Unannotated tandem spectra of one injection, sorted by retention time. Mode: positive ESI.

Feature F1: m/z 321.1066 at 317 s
m/z | 321.1053 | 319.3139 | 177.0918 | 183.1336 | 319.2722 | 214.9819 | 319.1443 | 301.3098 | 261.1182 | 203.1342 | 203.1801 | 226.9981 | 301.2652 | 319.2186
RelativeIntensity | 100 | 24 | 13 | 10 | 10 | 9 | 8 | 7 | 7 | 7 | 7 | 7 | 6 | 6

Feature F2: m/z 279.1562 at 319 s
m/z | 277.1737 | 279.1526 | 251.1242 | 155.1124 | 225.1858 | 149.1311 | 95.0899 | 167.1124 | 236.1625 | 221.1480 | 183.1157 | 263.1639 | 217.1440 | 179.1830
RelativeIntensity | 100 | 85 | 83 | 65 | 63 | 60 | 59 | 56 | 55 | 51 | 44 | 42 | 39 | 38

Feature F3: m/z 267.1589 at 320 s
m/z | 267.1603 | 151.1000 | 233.1615 | 265.1501 | 249.1357 | 225.0450 | 265.1230 | 169.0829 | 241.2033 | 145.0151 | 253.0225
RelativeIntensity | 100 | 23 | 20 | 19 | 16 | 16 | 14 | 7 | 4 | 4 | 4

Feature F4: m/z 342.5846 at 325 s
m/z | 105.0331 | 163.0747 | 283.0251 | 149.0585 | 239.0036 | 265.0105 | 105.0045 | 323.2573 | 150.0619 | 238.9646 | 212.9828 | 127.1159 | 323.2067 | 284.0242
RelativeIntensity | 100 | 64 | 37 | 34 | 10 | 10 | 8 | 7 | 7 | 7 | 7 | 6 | 6 | 6

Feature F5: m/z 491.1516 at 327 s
m/z | 334.0948 | 475.1049 | 105.0337 | 149.0595 | 160.9905 | 476.1040 | 371.0675 | 389.0937 | 285.0644 | 197.0086 | 215.0244 | 178.9994 | 335.0895 | 249.0445
RelativeIntensity | 100 | 27 | 26 | 25 | 19 | 11 | 11 | 10 | 10 | 9 | 8 | 7 | 6 | 6

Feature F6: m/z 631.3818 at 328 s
m/z | 149.0595 | 281.2478 | 315.1232 | 299.2576 | 317.2689 | 337.1098 | 316.1151 | 338.1033 | 263.2370 | 300.2659 | 150.0539 | 165.1246 | 282.2642 | 155.0895
RelativeIntensity | 100 | 29 | 26 | 23 | 17 | 16 | 9 | 7 | 6 | 6 | 5 | 5 | 4 | 4

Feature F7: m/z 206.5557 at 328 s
m/z | 105.0326 | 179.0039 | 197.0159 | 196.9979 | 162.0487 | 106.0179 | 166.0500 | 189.1665 | 188.1235 | 90.9493 | 201.0408 | 200.9763
RelativeIntensity | 100 | 36 | 26 | 24 | 24 | 21 | 20 | 18 | 15 | 14 | 11 | 7

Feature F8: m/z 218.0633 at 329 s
m/z | 105.0311 | 215.0200 | 178.9992 | 197.0130 | 195.0467 | 216.0135 | 175.1447 | 209.0705 | 178.9785 | 196.9802 | 163.1325 | 135.1132 | 173.1043 | 160.9860
RelativeIntensity | 100 | 64 | 51 | 33 | 26 | 25 | 18 | 17 | 17 | 15 | 13 | 12 | 12 | 11

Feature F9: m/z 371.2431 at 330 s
m/z | 371.2423 | 189.1072 | 227.1227 | 149.0558 | 125.0992 | 110.1047 | 171.1020 | 97.1034 | 369.2538 | 127.0418 | 107.0851 | 127.1115 | 197.1169 | 109.0932
RelativeIntensity | 100 | 12 | 10 | 6 | 5 | 3 | 3 | 3 | 2 | 2 | 2 | 2 | 2 | 2

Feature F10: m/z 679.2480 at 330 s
m/z | 365.1354 | 337.1027 | 366.1355 | 338.1074 | 367.1499 | 365.2311 | 367.2023
RelativeIntensity | 100 | 59 | 19 | 15 | 4 | 3 | 2

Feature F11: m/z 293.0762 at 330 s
m/z | 293.0776 | 149.0664 | 149.0433 | 244.1225 | 111.1185 | 195.1389 | 275.1617 | 273.1283 | 135.1127 | 175.1516 | 207.0452 | 276.1092 | 263.1859 | 183.1381
RelativeIntensity | 100 | 5 | 4 | 4 | 4 | 4 | 4 | 4 | 4 | 3 | 3 | 3 | 3 | 3

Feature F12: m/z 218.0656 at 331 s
m/z | 105.0327 | 215.0221 | 197.0144 | 214.9917 | 195.0502 | 149.0188 | 105.0123 | 160.9870 | 198.9872 | 106.0413 | 178.9773 | 173.1132 | 179.0023 | 104.9985
RelativeIntensity | 100 | 61 | 43 | 20 | 16 | 16 | 16 | 14 | 14 | 11 | 11 | 10 | 8 | 6

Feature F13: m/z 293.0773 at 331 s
m/z | 293.0769 | 149.0589 | 171.1085 | 177.1274 | 161.1275 | 195.1164 | 135.1132 | 277.2169 | 246.1905 | 274.1427 | 166.0892 | 167.0356 | 96.0449 | 275.2059
RelativeIntensity | 100 | 12 | 8 | 7 | 7 | 7 | 6 | 6 | 6 | 6 | 5 | 5 | 5 | 5

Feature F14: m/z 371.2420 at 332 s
m/z | 371.2402 | 227.1306 | 189.1108 | 369.2670 | 171.0794 | 189.1541 | 147.0715 | 181.1167 | 97.1040 | 127.1192 | 149.0642 | 99.0587 | 277.2202 | 334.2307
RelativeIntensity | 100 | 12 | 11 | 11 | 10 | 9 | 9 | 9 | 9 | 8 | 8 | 8 | 7 | 7

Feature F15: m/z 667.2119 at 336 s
m/z | 337.1022 | 338.1053 | 338.0841 | 337.0161 | 339.1122 | 665.3264 | 353.0857 | 339.1915 | 233.0723 | 353.1560 | 355.0963 | 663.3001 | 339.0805 | 337.1699
RelativeIntensity | 100 | 13 | 12 | 6 | 6 | 6 | 5 | 5 | 4 | 3 | 3 | 3 | 3 | 3

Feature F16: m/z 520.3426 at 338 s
m/z | 184.0736 | 149.0581 | 337.1084 | 104.1089 | 253.1469 | 518.2861 | 293.1841 | 184.0340 | 517.2833 | 329.9441 | 135.0403 | 211.0873 | 277.1370 | 340.1033
RelativeIntensity | 100 | 77 | 67 | 52 | 49 | 43 | 39 | 35 | 31 | 31 | 30 | 27 | 26 | 24

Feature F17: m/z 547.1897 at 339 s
m/z | 337.1054 | 545.3630 | 338.1064 | 233.0650 | 337.0284 | 545.2703 | 545.1576 | 545.2056 | 315.1350 | 530.3056 | 105.0323 | 168.1061 | 256.2384 | 339.1371
RelativeIntensity | 100 | 20 | 16 | 10 | 4 | 4 | 4 | 3 | 3 | 3 | 3 | 2 | 2 | 2

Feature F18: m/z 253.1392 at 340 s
m/z | 253.1386 | 219.2107 | 237.2197 | 153.1273 | 149.1324 | 107.0819 | 208.1626 | 82.1136 | 109.1008 | 185.0934 | 197.1289 | 149.0610 | 195.2079 | 149.1175
RelativeIntensity | 100 | 13 | 9 | 4 | 4 | 4 | 3 | 3 | 3 | 3 | 3 | 2 | 2 | 2

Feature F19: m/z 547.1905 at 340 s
m/z | 337.1040 | 338.1091 | 545.3674 | 233.0718 | 545.2796 | 339.0961 | 234.0874 | 319.2259 | 528.3419 | 149.0661 | 474.3498 | 338.0283 | 371.0260 | 335.2072
RelativeIntensity | 100 | 22 | 17 | 12 | 7 | 4 | 4 | 4 | 3 | 3 | 3 | 3 | 3 | 3

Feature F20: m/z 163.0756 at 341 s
m/z | 163.0729 | 105.0318 | 91.0509 | 119.0430 | 120.0491 | 119.0616
RelativeIntensity | 100 | 21 | 7 | 5 | 2 | 1

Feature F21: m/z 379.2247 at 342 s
m/z | 175.0133 | 379.2262 | 249.0889 | 193.0168 | 267.0886 | 305.1445 | 176.0201 | 177.0242 | 163.1472 | 209.1161 | 306.1650 | 273.0717 | 377.2063 | 323.1566
RelativeIntensity | 100 | 44 | 40 | 18 | 18 | 16 | 16 | 12 | 12 | 12 | 11 | 11 | 10 | 10

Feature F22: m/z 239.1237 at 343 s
m/z | 163.0765 | 105.0346 | 117.0864 | 221.1458 | 239.1241 | 164.0617 | 95.0607 | 77.0555 | 189.0424
RelativeIntensity | 100 | 24 | 16 | 15 | 12 | 10 | 9 | 8 | 5

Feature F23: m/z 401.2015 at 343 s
m/z | 401.1978 | 399.3037 | 399.2624 | 299.1554 | 161.0770 | 345.1466 | 259.1460 | 322.3134 | 135.1217 | 216.1392 | 195.1289 | 317.0555 | 385.2250 | 399.0775
RelativeIntensity | 100 | 25 | 22 | 17 | 15 | 15 | 13 | 12 | 11 | 11 | 10 | 10 | 10 | 9

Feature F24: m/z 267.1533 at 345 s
m/z | 267.1543 | 223.2088 | 111.1040 | 163.1519 | 234.0705 | 231.1779 | 161.0835 | 206.1604 | 251.1977 | 249.1756 | 83.0794 | 239.0925 | 203.1759 | 182.1490
RelativeIntensity | 100 | 21 | 17 | 15 | 12 | 11 | 10 | 9 | 9 | 9 | 8 | 8 | 7 | 7

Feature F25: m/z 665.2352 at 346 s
m/z | 337.1022 | 351.1190 | 352.1224 | 663.4283 | 338.1031 | 345.1830 | 345.1088 | 337.0153 | 353.0732 | 354.2125 | 359.7229 | 663.3356 | 349.1811 | 265.1438
RelativeIntensity | 100 | 62 | 23 | 19 | 16 | 10 | 9 | 7 | 6 | 5 | 5 | 5 | 5 | 4

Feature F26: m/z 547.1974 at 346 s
m/z | 337.0987 | 338.1082 | 233.0776 | 234.0866 | 233.1157 | 544.2943 | 337.0168 | 338.1969 | 287.0764 | 219.1424 | 486.3312 | 207.1565 | 317.2087 | 95.0541
RelativeIntensity | 100 | 23 | 18 | 8 | 5 | 5 | 4 | 4 | 4 | 4 | 4 | 4 | 3 | 3

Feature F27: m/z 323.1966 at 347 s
m/z | 323.1934 | 136.9995 | 211.0673 | 267.1288 | 193.0614 | 268.1368 | 249.1276 | 252.0937 | 211.0355 | 307.2676 | 136.9694 | 250.1291 | 155.0125 | 99.0477
RelativeIntensity | 100 | 73 | 52 | 44 | 28 | 18 | 13 | 12 | 12 | 12 | 10 | 8 | 7 | 6

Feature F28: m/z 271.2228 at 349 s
m/z | 271.2209 | 111.1209 | 149.0593 | 244.2004 | 231.1349 | 93.0691 | 141.0438 | 151.1108 | 254.2459 | 217.0889 | 217.1779 | 236.2142 | 143.1473 | 207.1996
RelativeIntensity | 100 | 41 | 20 | 18 | 17 | 17 | 16 | 16 | 14 | 12 | 12 | 12 | 11 | 11

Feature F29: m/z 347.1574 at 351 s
m/z | 347.1589 | 291.0972 | 345.1747 | 235.0296 | 291.0611 | 105.0374 | 307.0795 | 149.0588 | 160.9819 | 109.1015 | 179.0126 | 233.0798 | 160.9552 | 163.0461
RelativeIntensity | 100 | 12 | 10 | 9 | 6 | 5 | 4 | 3 | 3 | 3 | 3 | 3 | 3 | 3

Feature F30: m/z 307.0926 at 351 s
m/z | 307.0889 | 291.1947 | 163.0743 | 257.1307 | 265.1418 | 175.1540 | 244.1448 | 105.0326 | 99.0845 | 305.1325 | 143.1092 | 204.0887 | 149.0674 | 271.2122
RelativeIntensity | 100 | 29 | 23 | 22 | 19 | 16 | 15 | 14 | 14 | 12 | 12 | 11 | 10 | 10

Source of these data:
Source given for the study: environmental samples
Instrument: maXis
Treatment: cadaver decomposition
Method: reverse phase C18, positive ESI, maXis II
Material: soil swab near human cadaver
Setting: temperate forest facility
Study: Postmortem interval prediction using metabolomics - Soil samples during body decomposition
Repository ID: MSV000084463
